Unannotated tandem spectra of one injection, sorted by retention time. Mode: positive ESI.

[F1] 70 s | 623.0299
above 30% of base peak at m/z 136.0598,623.0319.
5-30% at m/z 301.1556,319.2216,393.9774,415.9723,457.9987,477.9789,479.9857,540.0964.

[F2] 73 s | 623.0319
above 30% of base peak at m/z 112.0508,190.0841,320.9962,331.9574,354.9447,386.0244,416.3898,540.0132,569.0602,623.0226.

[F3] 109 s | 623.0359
above 30% of base peak at m/z 189.0715,277.2182,316.8466,331.9503,397.2076,416.9540,430.8107,540.0059,555.8375,558.0093.

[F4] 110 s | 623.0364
above 30% of base peak at m/z 436.8759,540.0028,558.0167.
5-30% at m/z 107.9976,138.0540,165.0118,235.0393,457.9730,502.3009,623.0406.

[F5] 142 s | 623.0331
above 30% of base peak at m/z 214.9920,304.8265,393.9694,412.7997,446.9082,461.9846,501.5304,519.9796,540.0067,623.0367.

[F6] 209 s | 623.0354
above 30% of base peak at m/z 242.2026,342.2047,383.8870,398.7935,408.1603,414.7850,486.5838,512.9731,513.2612,538.6281.

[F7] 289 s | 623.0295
above 30% of base peak at m/z 177.1120,181.1290,226.1203,293.1206,331.2116,398.9602,417.0186,522.0166,602.6779,623.0353.

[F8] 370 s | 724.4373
above 30% of base peak at m/z 437.1921,438.1976.
5-30% at m/z 119.0910,165.9782,264.2667,283.2805,313.3219,322.9789,439.1980,453.1703.

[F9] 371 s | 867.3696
above 30% of base peak at m/z 453.1661,454.1716.
5-30% at m/z 455.1670.
below 5% at m/z 437.1899,438.1765,453.2446,456.1743,457.1642,573.1110.

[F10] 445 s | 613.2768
above 30% of base peak at m/z 301.1417,335.1240.
5-30% at m/z 302.1452,333.2017,333.2410,335.2244,335.2601,336.1304,337.1151,370.3473.

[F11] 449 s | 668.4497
above 30% of base peak at m/z 390.2993.
5-30% at m/z 184.0729,301.1414,302.1423,369.1351,388.2814,390.2241,390.3601,391.2425,391.3003.

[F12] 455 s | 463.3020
above 30% of base peak at m/z 463.3052.
5-30% at m/z 164.9320,180.1354,199.0981,215.0971,255.1698,261.7816,319.1613,361.1963,385.3843.

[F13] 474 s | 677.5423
above 30% of base peak at m/z 184.0706,304.2601,350.2667.
5-30% at m/z 331.2486,349.2307,351.2721,352.2729,379.2465,381.0927,449.2908.

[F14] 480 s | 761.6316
above 30% of base peak at m/z 184.0737,392.3120,393.3167.
5-30% at m/z 185.0767,390.2992.
below 5% at m/z 99.0481,177.1251,182.9230,393.2626,421.2342.

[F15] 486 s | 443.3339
above 30% of base peak at m/z 443.3330.
5-30% at m/z 109.0995,156.9745,161.1333,213.0525,222.1803,229.0683,232.1320,261.1356,301.1798.

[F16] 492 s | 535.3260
above 30% of base peak at m/z 264.2708,535.3186.
5-30% at m/z 125.0865,236.2380,306.2471,311.2451,333.2365,354.2130,369.3480,489.2993.

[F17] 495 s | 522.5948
above 30% of base peak at m/z 522.5933.
5-30% at m/z 125.0800,149.1740,195.1045,221.9431,255.2331,270.3278,461.2243,474.2758,520.4736.

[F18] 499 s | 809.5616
above 30% of base peak at m/z 184.0736,551.5052,809.5590.
5-30% at m/z 89.0612,109.0995,262.0616,389.0533,445.2377,515.2697,537.2778.

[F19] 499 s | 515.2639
above 30% of base peak at m/z 515.2634.
5-30% at m/z 89.0601,142.9358,149.0250,163.0111,195.1491,206.1004,237.1479,321.2386,513.3012.

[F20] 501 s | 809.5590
above 30% of base peak at m/z 184.0738,551.5199,809.5616.
5-30% at m/z 104.1084,184.0972,185.0746,199.1849,285.2179,333.2297,365.2761.

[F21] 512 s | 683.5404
above 30% of base peak at m/z 351.2511,353.2668.
5-30% at m/z 86.0950,243.2681,332.7619,354.2701,355.3032,360.2334,361.2679,503.2013.

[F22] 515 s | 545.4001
above 30% of base peak at m/z 545.4006.
5-30% at m/z 106.9527,201.0575,249.1030,255.2297,333.2439,335.9782,418.2003,426.3328,455.3219.

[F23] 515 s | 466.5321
above 30% of base peak at m/z 466.5306.
5-30% at m/z 125.0755,127.0887,153.1550,159.0456,192.0071,205.0000,264.2635,300.0247,420.3616.

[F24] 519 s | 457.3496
above 30% of base peak at m/z 457.3505.
5-30% at m/z 107.0887,116.1080,192.1838,211.1160,289.1934,309.2468,343.2303,364.8589,455.2721.

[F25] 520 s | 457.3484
above 30% of base peak at m/z 457.3494.
5-30% at m/z 99.0817,110.1023,123.1180,173.0065,174.1466,243.1933,352.0479,411.3104,454.4974.

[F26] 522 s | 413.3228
above 30% of base peak at m/z 413.3207.
5-30% at m/z 81.0742,142.9475,144.0810,163.0159,165.1241,169.0010,184.0783,283.1938,335.2604.

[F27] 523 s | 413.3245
above 30% of base peak at m/z 413.3252.
5-30% at m/z 102.0580,162.9045,175.1495,184.0724,205.1240,214.2526,264.2712,264.3093,343.2797.

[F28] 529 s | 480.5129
above 30% of base peak at m/z 480.5147.
5-30% at m/z 88.0777,215.0353,228.2332,228.2711,238.1697,256.2617,257.9773,321.1166,464.5180.

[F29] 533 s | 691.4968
above 30% of base peak at m/z 184.0752,691.4982.
5-30% at m/z 133.0855,163.1556,185.0755,297.1604,307.1527,377.2818,421.2510,471.3066.

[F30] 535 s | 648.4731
above 30% of base peak at m/z 648.4739.
5-30% at m/z 166.1040,168.1211,193.0112,229.1825,323.2402,349.3032,365.1451,405.3459,506.4302.

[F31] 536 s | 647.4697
above 30% of base peak at m/z 647.4716.
5-30% at m/z 124.0825,126.0780,146.0827,264.2663,301.1418,350.2642,366.1429,375.2885,456.0863.

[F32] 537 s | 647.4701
above 30% of base peak at m/z 647.4694.
5-30% at m/z 79.0555,95.0846,123.9422,215.1115,264.2722,319.2286,369.2798,521.3176,644.6482.

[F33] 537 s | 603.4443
above 30% of base peak at m/z 603.4430.
5-30% at m/z 90.0627,100.0835,107.0721,111.0535,207.9984,265.2567,277.1609,300.2489,601.5416.

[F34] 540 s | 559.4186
above 30% of base peak at m/z 559.4178.
5-30% at m/z 132.1032,145.9962,225.0427,245.1505,245.2003,305.2571,499.3073,502.9160,517.3265.

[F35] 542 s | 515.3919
above 30% of base peak at m/z 515.3904.
5-30% at m/z 133.0988,138.0563,209.1534,247.1337,249.0718,330.2175,347.2867,457.3774,474.2627.

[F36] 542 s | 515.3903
above 30% of base peak at m/z 515.3891.
5-30% at m/z 107.0846,144.0308,275.2389,287.2691,299.2678,305.1074,379.1655,445.3628,469.3263.

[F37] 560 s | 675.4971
above 30% of base peak at m/z 675.5005.
5-30% at m/z 175.0123,203.1740,227.0835,307.1627,319.2210,337.1596,347.2918,595.2681,672.7607.

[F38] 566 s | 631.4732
above 30% of base peak at m/z 631.4775.
5-30% at m/z 190.1552,193.1050,203.0920,313.2229,313.2687,331.2420,333.2659,361.3092,398.3727.

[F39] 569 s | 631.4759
above 30% of base peak at m/z 631.4758.
5-30% at m/z 153.1111,184.0840,207.1349,221.1151,227.2070,293.2198,305.2158,481.2238,629.4553.

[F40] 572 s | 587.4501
above 30% of base peak at m/z 587.4472.
5-30% at m/z 119.0630,197.1479,200.0275,226.0487,257.2474,265.1435,266.1835,330.2142,407.3738.

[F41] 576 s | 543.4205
above 30% of base peak at m/z 543.4200.
5-30% at m/z 105.0392,132.0984,153.1598,159.0806,169.0922,263.1271,317.2954,349.2338,541.3987.

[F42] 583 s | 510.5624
above 30% of base peak at m/z 258.2845,510.5582.
5-30% at m/z 97.0602,101.0704,163.1481,283.2810,286.3084,408.4617,492.5488,508.5758.

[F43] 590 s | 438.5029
above 30% of base peak at m/z 438.5024.
5-30% at m/z 93.0697,96.0873,109.1087,113.0967,119.0920,180.1084,183.0817,239.0542,260.2494.

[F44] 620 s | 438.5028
above 30% of base peak at m/z 438.5029.
5-30% at m/z 101.0703,116.1035,213.0146,221.1755,272.2923,310.2994,324.3274,341.2861,373.3053.

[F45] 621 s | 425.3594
above 30% of base peak at m/z 425.3578.
5-30% at m/z 105.0740,197.0948,199.0923,223.1738,228.1784,264.9913,270.2526,324.3273,423.2702.

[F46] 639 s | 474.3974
above 30% of base peak at m/z 120.0799,166.0840.
5-30% at m/z 101.0724,116.0522,118.0630,124.0851,137.0610,149.0601,172.1297,328.7422.

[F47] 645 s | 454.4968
above 30% of base peak at m/z 454.4979.
5-30% at m/z 95.0856,198.2181,212.2347,226.2538,230.2486,254.2832,280.2975,436.4843,452.5122.

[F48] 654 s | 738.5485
above 30% of base peak at m/z 184.0731,738.5490.
5-30% at m/z 164.0048,184.1054,207.1203,372.2961,522.3121,600.4875,695.4550,735.5120.

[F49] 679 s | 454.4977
above 30% of base peak at m/z 454.5017.
5-30% at m/z 102.0721,120.9859,226.2570,251.1027,305.2572,352.3992,371.1656,436.4911,452.5175.

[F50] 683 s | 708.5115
above 30% of base peak at m/z 495.2637,551.3278,607.3914,608.3950,663.4594,664.4561.
5-30% at m/z 184.0787,496.2702,552.3359,553.3360.

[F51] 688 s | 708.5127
above 30% of base peak at m/z 495.2672,551.3306,552.3337,607.3921,608.3927,663.4523,664.4559.
5-30% at m/z 439.2049,496.2682,609.3934.

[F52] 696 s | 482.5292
above 30% of base peak at m/z 254.2842,482.5277.
5-30% at m/z 87.0826,226.2545,258.2806,282.3153,286.3110,464.5191,465.5144,480.5500.

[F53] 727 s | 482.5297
above 30% of base peak at m/z 480.5505,482.5298.
5-30% at m/z 101.0748,148.9803,226.2530,254.2876,258.2777,282.3180,464.5246,465.5218.

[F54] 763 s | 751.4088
above 30% of base peak at m/z 709.3812,711.3856,712.3824.
5-30% at m/z 173.1572,205.1093,254.0631,288.1600,348.0287,470.9579,710.3817.

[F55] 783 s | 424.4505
above 30% of base peak at m/z 424.4564.
5-30% at m/z 101.0704,168.1341,170.9656,172.1711,199.0027,247.0527,287.1652,324.3256,408.4498.

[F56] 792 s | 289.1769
above 30% of base peak at m/z 124.0857,148.0874,166.1002.
5-30% at m/z 107.0607,125.0729,125.0889,142.1643,165.1125,167.1019,190.0997.

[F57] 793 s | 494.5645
above 30% of base peak at m/z 494.5634.
5-30% at m/z 83.0801,86.0947,158.9640,199.1114,216.1646,221.1880,242.2824,270.3161,435.1645.

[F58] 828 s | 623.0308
above 30% of base peak at m/z 248.8897,269.0186,284.2718,326.0764,331.2258,442.2388,476.0061,540.0065,597.6179,623.0334.

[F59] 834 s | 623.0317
above 30% of base peak at m/z 358.9285,420.7934,427.3591,458.7679,476.9845,477.9835,516.7137,540.0225,540.1876,623.0332.

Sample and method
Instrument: maXis
Run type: medium control
Title: Bicarbonate and Pseudomonas 3D
